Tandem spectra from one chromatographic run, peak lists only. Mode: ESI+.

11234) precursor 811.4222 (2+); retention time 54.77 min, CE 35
strong (>30%): 736.7585 680.2775 737.4387
medium (5-30%): 788.4940 1165.5333 722.9517 666.2610 1066.4700 680.9329 1164.5013 1222.5039 793.8768 802.1164
weak (<5%): 1166.5830

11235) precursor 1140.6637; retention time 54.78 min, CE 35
strong (>30%): 1082.5565 1081.5665 1122.6180
medium (5-30%): 1121.6066
weak (<5%): 1011.5354 1010.4587

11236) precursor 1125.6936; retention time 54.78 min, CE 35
strong (>30%): 1066.5544 1067.6268
medium (5-30%): 1106.6276 1107.6365 995.5764
weak (<5%): 996.6716

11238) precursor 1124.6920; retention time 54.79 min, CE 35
strong (>30%): 1066.5327
medium (5-30%): 1106.5383 995.5780

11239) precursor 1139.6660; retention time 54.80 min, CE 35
strong (>30%): 1081.5760 1121.5699
weak (<5%): 1010.5026

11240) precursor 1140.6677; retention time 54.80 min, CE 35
strong (>30%): 1082.5471 1081.5498 1122.6060
medium (5-30%): 1121.5468

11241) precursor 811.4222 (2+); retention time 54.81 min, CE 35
strong (>30%): 736.7589 680.2673 737.4877
medium (5-30%): 788.3204 1165.5294 666.2835 680.9962 793.6053 722.7390 788.9630 1164.5536 1222.6091 1066.4813 728.0213

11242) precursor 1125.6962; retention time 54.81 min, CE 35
strong (>30%): 1066.6052 1067.5872
medium (5-30%): 1107.5930 1106.5958 995.5759 996.5686
weak (<5%): 1097.6426

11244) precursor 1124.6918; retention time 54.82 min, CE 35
strong (>30%): 1066.5149
medium (5-30%): 1106.6377 995.6626

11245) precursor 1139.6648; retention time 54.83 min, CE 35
strong (>30%): 1081.5720 1121.5342
weak (<5%): 1010.5278

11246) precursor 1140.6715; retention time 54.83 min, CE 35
strong (>30%): 1082.5874 1081.6060 1122.5422
medium (5-30%): 1121.5673

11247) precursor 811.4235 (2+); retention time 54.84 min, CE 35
strong (>30%): 736.9347 680.6141
medium (5-30%): 788.5705 679.9872 1165.4944 722.8126 793.8371 666.2010 1164.5029 1222.5237 1066.4674 737.9134 1166.4817
weak (<5%): 728.0748

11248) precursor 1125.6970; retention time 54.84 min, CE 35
strong (>30%): 1066.6350 1067.5898
medium (5-30%): 1106.6415 1107.6719 1065.9618 995.5907 996.5895
weak (<5%): 1038.5945 1096.6171

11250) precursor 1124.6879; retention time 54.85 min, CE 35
strong (>30%): 1066.5063
medium (5-30%): 1106.5242 995.5912
weak (<5%): 1096.5349

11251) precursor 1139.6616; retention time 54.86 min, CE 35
strong (>30%): 1081.5483 1121.5916
weak (<5%): 1010.4788

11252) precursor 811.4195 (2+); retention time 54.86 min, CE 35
strong (>30%): 736.7762 680.2722 737.3963
medium (5-30%): 788.5175 723.0295 1165.5638 681.0706 666.1945 1222.5356 1164.4963 1066.5122 793.3887 794.2189 728.0511

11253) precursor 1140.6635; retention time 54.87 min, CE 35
strong (>30%): 1082.5757 1081.5935 1122.5826 1121.6250

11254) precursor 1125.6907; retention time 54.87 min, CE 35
strong (>30%): 1066.5461 1067.6133
medium (5-30%): 1106.5857 1107.6117 995.4811
weak (<5%): 996.6045

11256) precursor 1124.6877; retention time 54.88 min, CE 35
strong (>30%): 1066.6423
medium (5-30%): 1106.5426 1065.8813 995.6125

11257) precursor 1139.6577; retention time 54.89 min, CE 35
strong (>30%): 1081.5298 1121.5773
weak (<5%): 1010.4768

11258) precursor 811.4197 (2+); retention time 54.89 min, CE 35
strong (>30%): 736.7535 680.3286 737.4914
medium (5-30%): 788.5148 1165.5095 722.9096 666.1750 1164.5591 794.1608 1066.4752 728.0595 1222.5649 793.2623
weak (<5%): 666.9355

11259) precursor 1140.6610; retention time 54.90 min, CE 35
strong (>30%): 1082.5892 1081.6152 1122.6121 1121.6023
weak (<5%): 1011.5769

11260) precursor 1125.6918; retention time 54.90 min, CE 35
strong (>30%): 1066.6201 1067.5868
medium (5-30%): 1107.6237 1106.6151 996.6003 1065.6499 995.6217

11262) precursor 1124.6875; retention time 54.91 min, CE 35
strong (>30%): 1066.5035
medium (5-30%): 1106.6244 995.6180
weak (<5%): 1096.5730

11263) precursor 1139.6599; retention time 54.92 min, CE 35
strong (>30%): 1081.5356 1121.6261
medium (5-30%): 1082.7017

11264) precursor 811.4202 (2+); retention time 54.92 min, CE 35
strong (>30%): 736.7541 680.2421 737.4850
medium (5-30%): 666.2930 788.3148 1165.5342 681.0366 1164.6355 1222.5249 722.7519 1166.5511 1066.4309 789.0085 728.1246

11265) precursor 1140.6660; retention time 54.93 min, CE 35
strong (>30%): 1082.5503 1081.5549 1122.5852
medium (5-30%): 1121.5969
weak (<5%): 1011.5720

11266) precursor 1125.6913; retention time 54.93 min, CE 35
strong (>30%): 1066.6196 1067.5946
medium (5-30%): 1106.5869 1107.6355 995.6486

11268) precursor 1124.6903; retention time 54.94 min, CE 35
strong (>30%): 1066.6008 1065.6263
medium (5-30%): 1106.5962 1105.6465 995.6307 994.6051
weak (<5%): 1038.6021

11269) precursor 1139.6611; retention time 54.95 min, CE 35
strong (>30%): 1081.5498 1121.5803
weak (<5%): 1010.5132

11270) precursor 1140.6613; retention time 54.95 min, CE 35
strong (>30%): 1082.5835 1081.5422 1122.5946
medium (5-30%): 1121.5808

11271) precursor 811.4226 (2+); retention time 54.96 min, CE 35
strong (>30%): 736.9546 680.2656
medium (5-30%): 788.4828 1165.5184 681.0798 722.7951 793.5706 666.2557 1066.5166 1164.5188 1222.4933 728.0540
weak (<5%): 1166.4795 666.9582

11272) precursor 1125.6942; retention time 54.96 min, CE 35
strong (>30%): 1067.6072 1066.6754
medium (5-30%): 1107.5609 1106.5608 996.5695 1065.8666
weak (<5%): 995.6284

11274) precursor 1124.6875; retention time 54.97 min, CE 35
strong (>30%): 1066.6411
medium (5-30%): 1106.6604 1065.8729 995.6212
weak (<5%): 1067.5574 1038.7433 1105.9609 1096.7461

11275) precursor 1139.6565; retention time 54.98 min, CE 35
strong (>30%): 1081.5446 1121.5618
medium (5-30%): 1010.4775

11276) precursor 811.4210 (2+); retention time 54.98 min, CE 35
strong (>30%): 736.9089 680.2061
medium (5-30%): 788.5224 1165.5366 680.8277 723.2658 666.2640 793.6730 1222.4998 1066.5361 1166.6033 666.8994
weak (<5%): 802.1202 1164.5037

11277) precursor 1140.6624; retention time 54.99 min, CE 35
strong (>30%): 1082.5903 1081.5966 1122.6143 1121.6182

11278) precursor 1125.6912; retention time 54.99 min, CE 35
strong (>30%): 1067.5947 1066.6425
medium (5-30%): 1107.6309 1106.7593 1065.9865 996.5978 995.7227
weak (<5%): 1039.6677

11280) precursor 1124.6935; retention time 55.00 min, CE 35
strong (>30%): 1066.5957
medium (5-30%): 1106.6687 1065.7859 995.6223
weak (<5%): 1105.8995 1067.5820

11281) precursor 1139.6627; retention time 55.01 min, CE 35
strong (>30%): 1081.4945 1121.5646
weak (<5%): 1082.4500 1010.5856

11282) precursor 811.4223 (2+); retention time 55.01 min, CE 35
strong (>30%): 736.7366 680.2659 737.4344
medium (5-30%): 788.5262 722.9157 680.9572 1165.5076 666.2797 1066.4398 1164.5015 794.0378 1166.5558 1222.5531 793.3998

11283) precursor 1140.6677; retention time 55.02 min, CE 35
strong (>30%): 1082.5458 1081.5624 1122.5518
medium (5-30%): 1121.5769

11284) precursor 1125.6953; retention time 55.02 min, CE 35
strong (>30%): 1067.5713
medium (5-30%): 1066.5297 1107.6538 1107.0083 996.5918

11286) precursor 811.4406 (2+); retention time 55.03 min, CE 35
strong (>30%): 736.9537 680.2398
medium (5-30%): 788.8007 666.3858 1165.5120 723.0938 680.9023 1164.5912 793.6403 1222.4390 1166.5287
weak (<5%): 1066.5162 737.9794 995.3403

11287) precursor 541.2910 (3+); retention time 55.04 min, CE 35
strong (>30%): 736.5622
medium (5-30%): 491.3776 509.5971 525.6628
weak (<5%): 680.0768 497.8798

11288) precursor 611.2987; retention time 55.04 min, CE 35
strong (>30%): 450.2514 399.2782 449.2255 398.2298 579.2781 397.1993
medium (5-30%): 448.1639 195.1110 438.2809 367.1667 366.2676 196.0238 369.2020 437.1472

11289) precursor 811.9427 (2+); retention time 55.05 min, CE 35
strong (>30%): 737.5605 736.8696 680.9509 680.1924 788.9471
medium (5-30%): 723.3395 1166.5464 667.0278 1165.5709 794.5641 1223.4786 666.2589 728.5998 1066.4661

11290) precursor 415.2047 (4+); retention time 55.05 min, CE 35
strong (>30%): 575.4444 504.1226 546.9845 547.8570
medium (5-30%): 473.7448 396.2437 406.8354 498.3749 520.2907 466.4432 404.0663 632.0494 494.8282 489.7536

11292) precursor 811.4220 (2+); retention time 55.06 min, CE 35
strong (>30%): 736.7822 680.5178 737.4892
medium (5-30%): 788.5815 1165.5249 666.2593 722.8698 1066.4568 679.8002 1164.5211 793.6727 1222.5192 1166.5819 728.4555

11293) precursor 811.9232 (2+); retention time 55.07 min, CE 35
strong (>30%): 737.4414 680.9528 736.6314
medium (5-30%): 788.9149 680.1703 1166.5262 1165.4825 794.1002 723.4724 802.5500 666.7914 1223.5811 666.1673 722.6996

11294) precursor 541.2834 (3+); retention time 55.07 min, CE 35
strong (>30%): 736.5154
medium (5-30%): 491.3552 509.6873 525.5090 680.1035

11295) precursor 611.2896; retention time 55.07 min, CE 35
strong (>30%): 450.2980 399.2665 449.2250 398.2658 579.3527 397.2618
medium (5-30%): 448.2397 195.0530 438.2420 437.2945 367.2837 366.2493 196.1279 369.2907

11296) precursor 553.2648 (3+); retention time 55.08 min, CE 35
strong (>30%): 690.3278 631.9987 691.1456 575.4280 676.6965 541.7625 701.5279 733.0568 426.0324
medium (5-30%): 621.8145 457.2143 681.8242 533.6555 538.3367

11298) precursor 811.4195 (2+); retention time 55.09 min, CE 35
strong (>30%): 736.9119 680.2365
medium (5-30%): 788.4700 681.0134 1165.4994 666.1548 722.7717 1164.4647 1222.5504 793.9164 727.9952
weak (<5%): 1066.5272 737.8846 1166.5038

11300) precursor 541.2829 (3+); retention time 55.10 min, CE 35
strong (>30%): 736.5305
medium (5-30%): 491.3611 509.6975 525.4338 680.1019

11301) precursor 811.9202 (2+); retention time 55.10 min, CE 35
strong (>30%): 737.4940 680.7678 736.6625
medium (5-30%): 788.8663 680.1103 1166.5239 723.2289 1165.5311 666.8307 681.4352 794.1910 1223.5916 666.1065 1067.4905

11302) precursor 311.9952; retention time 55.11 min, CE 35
strong (>30%): 284.0436 245.9661 269.9790 248.0778
medium (5-30%): 204.0603 206.0417 247.1365 211.0452 249.1299 177.0817
weak (<5%): 210.1522

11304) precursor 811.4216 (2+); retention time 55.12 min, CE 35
strong (>30%): 737.0341 680.3391
medium (5-30%): 788.4785 736.3644 1165.4655 723.0676 666.5107 1166.4556 1066.4435 1164.5087 1222.5588 793.9424 1065.4705
weak (<5%): 681.3501

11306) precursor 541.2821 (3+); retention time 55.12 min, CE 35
strong (>30%): 736.5657
medium (5-30%): 491.3330 509.6935 525.6945
weak (<5%): 497.8972

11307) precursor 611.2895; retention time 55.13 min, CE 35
strong (>30%): 450.3317 399.2698 449.2794 398.2664 579.3985 397.2388
medium (5-30%): 448.2309 195.1003 438.2313 367.3312 196.1673 370.2478 369.1983 366.3301

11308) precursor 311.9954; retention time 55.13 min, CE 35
strong (>30%): 284.0156 269.9100 246.0642
medium (5-30%): 248.0542 204.0664 206.0074 247.1075 177.0608 211.1721 249.1216

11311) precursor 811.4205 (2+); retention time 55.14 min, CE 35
strong (>30%): 737.0390 680.2013
medium (5-30%): 788.5201 736.4230 1165.4745 723.0075 680.9940 666.1723 793.6545 1066.4819 1222.5950 1164.6060 1166.4606 1065.4615

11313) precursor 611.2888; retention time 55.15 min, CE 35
strong (>30%): 450.2342 399.2758 398.3425 449.2499 579.2856 397.2281
medium (5-30%): 448.2878 195.0677 438.2153 367.2142 196.1456 370.2712 366.2285 369.2268

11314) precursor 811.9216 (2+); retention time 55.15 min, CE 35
strong (>30%): 737.4664 680.7070 736.7505
medium (5-30%): 788.7874 1166.5201 723.3224 1165.5327 794.1185 679.9869 666.8640 681.4674 1223.5107 789.4553 1164.5020

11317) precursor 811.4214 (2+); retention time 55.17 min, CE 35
strong (>30%): 737.0764 680.2384
medium (5-30%): 788.5031 736.4656 680.9987 1165.5135 722.9918 666.4851 794.0687 1164.5109 1222.5305 793.3148 1065.5007
weak (<5%): 1166.5436

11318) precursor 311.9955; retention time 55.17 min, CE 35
strong (>30%): 284.0568 246.0645 269.9479
medium (5-30%): 248.0371 203.9912 205.9887 247.0627
weak (<5%): 211.1501 210.1720 176.9432

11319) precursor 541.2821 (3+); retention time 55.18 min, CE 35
strong (>30%): 736.5134
medium (5-30%): 491.3442 509.7079 525.5984 680.0576

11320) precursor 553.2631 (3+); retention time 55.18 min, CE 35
strong (>30%): 690.5245 632.0687 575.4980 542.1472
medium (5-30%): 733.1178 701.5429 533.5616 425.9861 676.4518 681.6676 481.4128 622.0473 457.0805 466.4835

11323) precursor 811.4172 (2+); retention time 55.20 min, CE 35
strong (>30%): 736.9551 680.2501
medium (5-30%): 788.5162 1165.5518 666.1624 681.0401 722.8579 1164.6479 1222.5665 793.6713 737.8334
weak (<5%): 1166.4607 995.5183 728.3367

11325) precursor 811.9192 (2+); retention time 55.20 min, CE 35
strong (>30%): 737.4504 680.5910
medium (5-30%): 736.6700 788.8928 666.9035 723.4505 1166.5857 1165.5713 681.4061 794.1335 666.1037 1223.5674 722.8114 789.6288

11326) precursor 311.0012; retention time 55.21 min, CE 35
strong (>30%): 283.0461 247.0249 268.9485 245.0758
medium (5-30%): 205.1031 246.1479 267.9564 282.1355 204.0130 248.0506 202.9964 210.0429 209.0658

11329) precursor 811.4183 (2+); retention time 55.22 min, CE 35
strong (>30%): 737.0396 680.5109
medium (5-30%): 736.4130 788.5213 1165.5096 723.0170 666.2245 679.7770 1166.4661 793.5396 1164.7139 1222.5751 737.9119 1066.4969

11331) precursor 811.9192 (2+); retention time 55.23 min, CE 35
strong (>30%): 737.3359 736.7020 680.8857
medium (5-30%): 680.2238 788.7714 738.1061 1165.5612 1166.4946 723.4891 789.5358 666.1914 794.1039 681.5319 666.9119

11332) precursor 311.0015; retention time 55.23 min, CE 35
strong (>30%): 283.0014 247.0583 268.9844
medium (5-30%): 245.0807 268.0138 246.1331 205.0190 282.0883 248.0766 203.0706 204.1520 209.2398 210.1774

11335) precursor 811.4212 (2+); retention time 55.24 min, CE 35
strong (>30%): 736.7830 680.2617
medium (5-30%): 737.4720 788.5794 1165.5035 680.9630 722.7960 666.2805 1066.4875 793.6017 1222.6118 1164.4216 723.6330 1166.5645

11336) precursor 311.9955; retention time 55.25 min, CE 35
strong (>30%): 284.0087 246.0778 269.9451 248.0629
medium (5-30%): 204.0490 205.9803 247.1170 211.1897 177.0675 210.1335
weak (<5%): 249.0775

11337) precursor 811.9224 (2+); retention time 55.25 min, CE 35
strong (>30%): 737.5256 736.9122 680.7086
medium (5-30%): 788.9313 1166.6025 681.3566 794.1841 723.5090 679.9059 666.7120 1223.5149 1165.6067 1164.6423 1222.4247

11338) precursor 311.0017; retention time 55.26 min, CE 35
strong (>30%): 282.9944 247.0729 268.9390 245.0580
medium (5-30%): 267.9512 205.0168 282.0156 246.0470 248.0738 203.9912 210.1591 203.0001
weak (<5%): 209.1550

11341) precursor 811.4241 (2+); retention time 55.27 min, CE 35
strong (>30%): 736.9108 680.3980
medium (5-30%): 788.5369 1165.6029 666.4002 793.8303 722.8643 1222.5753 1164.5087 1066.4293
weak (<5%): 681.4370 1166.5663

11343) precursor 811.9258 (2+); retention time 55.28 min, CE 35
strong (>30%): 737.4765 680.9140 736.7403
medium (5-30%): 680.2097 666.5881 788.8209 1166.5071 723.5380 1165.4951 794.2194 1067.4175 1223.4879 1164.3767 802.6376

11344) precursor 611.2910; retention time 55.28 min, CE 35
strong (>30%): 450.2336 399.2525 449.2264 398.2465 397.2327 579.3104
medium (5-30%): 448.1888 438.2134 195.0568 366.2286 437.2096 370.3994 367.2120 196.0608

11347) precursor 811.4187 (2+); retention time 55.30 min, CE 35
strong (>30%): 736.7849 680.5331 737.5034
medium (5-30%): 788.5777 666.4229 1165.5361 722.8519 679.8746 1222.4700 1166.4501 1066.5127 1164.4951 728.3607 793.4250

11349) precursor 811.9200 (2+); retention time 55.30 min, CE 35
strong (>30%): 737.4647 680.9368
medium (5-30%): 736.6348 788.9885 680.1420 1166.5142 723.5253 794.0797 1165.6351 666.6979 722.8595 1067.4921 1223.5615 728.5467

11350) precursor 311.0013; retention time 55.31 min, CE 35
strong (>30%): 283.0434 247.0872 268.9560 245.0767
medium (5-30%): 205.0195 282.2042 267.9408 246.1344 248.1939 203.9529 203.0038 209.1582 210.1320

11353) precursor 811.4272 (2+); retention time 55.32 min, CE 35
strong (>30%): 736.7873 680.1992 737.5053
medium (5-30%): 1165.5581 666.3749 788.4861 681.0190 722.8309 793.4958 728.0168 1164.5453 1222.5170 1066.4680 1166.4912

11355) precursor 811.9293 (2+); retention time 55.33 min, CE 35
strong (>30%): 737.3943 681.0358 736.7287 680.3469 788.9118
medium (5-30%): 738.0125 1166.4827 794.1805 1165.5481 723.5735 666.6513 722.9158 1223.5641 1067.4445

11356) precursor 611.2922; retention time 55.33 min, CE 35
strong (>30%): 450.2132 399.2786 398.3138 449.2239 579.3168 397.2841
medium (5-30%): 448.2451 438.2083 195.1097 437.1919 370.1482 367.2883 366.2396 196.1302

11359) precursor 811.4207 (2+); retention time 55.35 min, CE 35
strong (>30%): 736.9082 680.2747
medium (5-30%): 788.6320 1165.5437 722.9450 681.0522 666.2087 1164.5171 1222.5681 793.3394 794.0414 728.0573 1066.5017
weak (<5%): 737.8796

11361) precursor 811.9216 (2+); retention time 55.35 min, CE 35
strong (>30%): 737.4427 680.6089 736.6795
medium (5-30%): 788.9542 1166.5081 794.2034 723.5175 1165.5505 666.9766 681.4089 1066.4558 1223.5173 1164.5725
weak (<5%): 1067.4897

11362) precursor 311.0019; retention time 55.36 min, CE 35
strong (>30%): 283.0305 247.0594 269.0331
medium (5-30%): 245.1024 205.0478 267.9965 246.1416 282.0385 204.0442 203.0070 210.1053 248.0056 209.0656
weak (<5%): 178.0692

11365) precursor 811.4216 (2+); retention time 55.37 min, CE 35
strong (>30%): 737.0671 680.2419 736.4221
medium (5-30%): 788.5715 1165.5452 680.9694 666.3645 722.7902 1164.4812 793.6334 1222.5527 1066.4933 728.4210 1166.5029

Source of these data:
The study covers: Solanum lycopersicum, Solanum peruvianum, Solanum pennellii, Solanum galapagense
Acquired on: LTQ-FT (Thermo Fisher Scientific)
Sample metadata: cultivar: LA1589; organism: Solanum pimpinellifolium; tissue: fruit
Project: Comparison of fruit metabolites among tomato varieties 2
